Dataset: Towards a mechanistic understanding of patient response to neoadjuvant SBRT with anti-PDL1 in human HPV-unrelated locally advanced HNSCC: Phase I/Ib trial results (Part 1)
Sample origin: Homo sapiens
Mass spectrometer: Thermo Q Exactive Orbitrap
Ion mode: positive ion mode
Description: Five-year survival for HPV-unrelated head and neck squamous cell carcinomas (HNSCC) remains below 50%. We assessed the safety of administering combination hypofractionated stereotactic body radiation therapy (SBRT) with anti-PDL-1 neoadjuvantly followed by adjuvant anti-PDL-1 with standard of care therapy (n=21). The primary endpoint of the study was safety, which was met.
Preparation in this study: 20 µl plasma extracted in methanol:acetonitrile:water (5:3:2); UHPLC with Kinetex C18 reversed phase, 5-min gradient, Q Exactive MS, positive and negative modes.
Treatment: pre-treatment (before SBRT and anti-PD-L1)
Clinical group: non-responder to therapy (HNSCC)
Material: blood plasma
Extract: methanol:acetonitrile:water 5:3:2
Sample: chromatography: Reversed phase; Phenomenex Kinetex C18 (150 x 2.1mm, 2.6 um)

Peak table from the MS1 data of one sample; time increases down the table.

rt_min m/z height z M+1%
4.74 129.074 3.5e4 - -
4.75 110.522 2.6e4 - -
4.75 103.087 2.5e4 - -
4.76 352.016 2.7e4 - -
4.76 174.076 2.7e4 - -
4.76 193.122 2.7e4 - -
4.76 198.097 2.5e4 - -
4.77 521.136 3.9e4 - -
4.77 429.089 2.9e4 - -
4.77 241.179 2.3e4 - -
4.78 100.510 3.6e4 - -
4.78 207.033 3.2e4 - -
4.78 242.982 2.7e4 - -
4.78 181.072 2.6e4 - -
4.79 186.956 3.4e4 - -
4.79 116.972 3.1e4 - -
4.79 406.138 3.1e4 - -
4.79 125.023 2.4e4 - -
4.81 71.050 1.7e5 - -
4.81 137.060 1.6e5 - -
4.81 186.112 1.5e5 - -
4.81 114.064 1.0e5 - -
4.81 118.058 7.4e4 - -
4.82 166.086 3.2e5 - -
4.82 141.055 3.2e5 - -
4.82 81.034 3.1e5 - -
4.82 102.092 3.1e5 - -
4.82 139.075 3.1e5 - -
4.82 170.117 3.1e5 - -
4.82 142.086 2.9e5 - -
4.82 138.055 2.9e5 - -
4.82 98.061 2.9e5 - -
4.82 109.076 2.7e5 - -
4.82 125.060 2.7e5 - -
4.82 167.070 2.6e5 - -
4.82 178.086 2.5e5 - -
4.82 126.091 2.5e5 - -
4.82 185.081 2.5e5 - -
4.82 158.118 2.5e5 - -
4.82 116.107 2.4e5 - -
4.82 172.097 2.4e5 - -
4.82 182.081 2.3e5 - -
4.82 157.086 2.2e5 - -
4.82 168.102 2.1e5 - -
4.82 80.050 2.1e5 - -
4.82 130.123 2.1e5 - -
4.82 208.097 1.9e5 - -
4.82 196.097 1.9e5 - -
4.82 171.065 1.9e5 - -
4.82 100.113 1.7e5 - -
4.82 172.133 1.7e5 - -
4.82 157.049 1.7e5 - -
4.82 83.050 1.7e5 - -
4.82 194.081 1.6e5 - -
4.82 150.091 1.6e5 - -
4.82 112.040 1.6e5 - -
4.82 184.097 1.5e5 - -
4.82 137.071 1.5e5 - -
4.82 194.117 1.3e5 - -
4.82 165.055 1.3e5 - -
4.82 139.087 1.2e5 - -
4.82 140.107 1.2e5 - -
4.82 95.050 1.2e5 - -
4.82 144.138 1.1e5 - -
4.82 94.066 1.1e5 - -
4.82 149.060 1.0e5 - -
4.82 210.112 1.0e5 - -
4.82 149.071 1.0e5 - -
4.82 97.065 1.0e5 - -
4.82 134.060 1.0e5 - -
4.82 116.043 9.7e4 - -
4.82 183.101 9.7e4 - -
4.82 174.112 9.5e4 - -
4.82 167.081 9.4e4 - -
4.82 200.128 9.0e4 - -
4.82 198.112 7.9e4 - -
4.82 153.102 7.3e4 - -
4.82 75.045 6.7e4 - -
4.82 211.060 5.9e4 - -
4.82 172.169 5.3e4 - -
4.82 139.039 5.0e4 - -
4.82 169.097 4.9e4 - -
4.82 202.144 4.6e4 - -
4.82 115.087 4.5e4 - -
4.82 214.122 3.5e4 - -
4.82 118.065 3.9e4 - -
4.82 73.029 3.8e4 - -
4.82 148.097 3.0e4 - -
4.83 113.096 3.1e4 - -
4.86 150.027 2.7e4 - -
4.86 95.044 3.3e4 - -
4.87 175.012 3.2e4 - -
4.87 207.032 3.0e4 - -
4.88 594.158 4.1e4 - -
4.88 254.102 3.3e4 - -
4.88 174.076 3.3e4 - -
4.88 139.039 2.9e4 - -
4.88 168.123 2.9e4 - -
4.88 107.086 2.8e4 - -
4.88 168.055 2.6e4 - -
4.88 374.098 3.3e4 - -
4.88 211.169 3.1e4 - -
4.88 163.075 3.0e4 - -
4.89 521.117 3.6e4 - -
4.89 538.165 3.6e4 - -
4.89 429.089 3.2e4 - -
4.89 190.090 3.2e4 - -
4.89 199.133 3.1e4 - -
4.89 382.989 2.9e4 - -
4.89 482.153 2.9e4 - -
4.89 268.978 2.9e4 - -
4.89 172.170 2.8e4 - -
4.89 89.072 2.7e4 - -
4.89 187.133 3.1e4 - -
4.89 221.117 2.7e4 - -
4.90 332.206 3.2e4 - -
4.90 125.024 3.0e4 - -
4.90 113.108 2.9e4 - -
4.91 127.075 1.0e5 - -
4.91 521.137 3.4e4 - -
4.93 115.070 2.9e4 - -
4.94 95.044 3.8e4 - -
4.94 85.048 3.2e4 - -
4.94 192.102 3.0e4 - -
4.94 134.060 2.6e4 - -
4.94 169.061 2.6e4 - -
4.94 198.076 2.5e4 - -
4.94 140.070 1.4e5 - -
4.94 169.097 3.4e4 - -
4.94 126.046 3.1e4 - -
4.94 152.082 3.0e4 - -
4.96 76.077 2.7e4 - -
4.96 224.091 2.4e4 - -
4.96 201.148 2.5e4 - -
4.97 297.242 2.6e4 - -
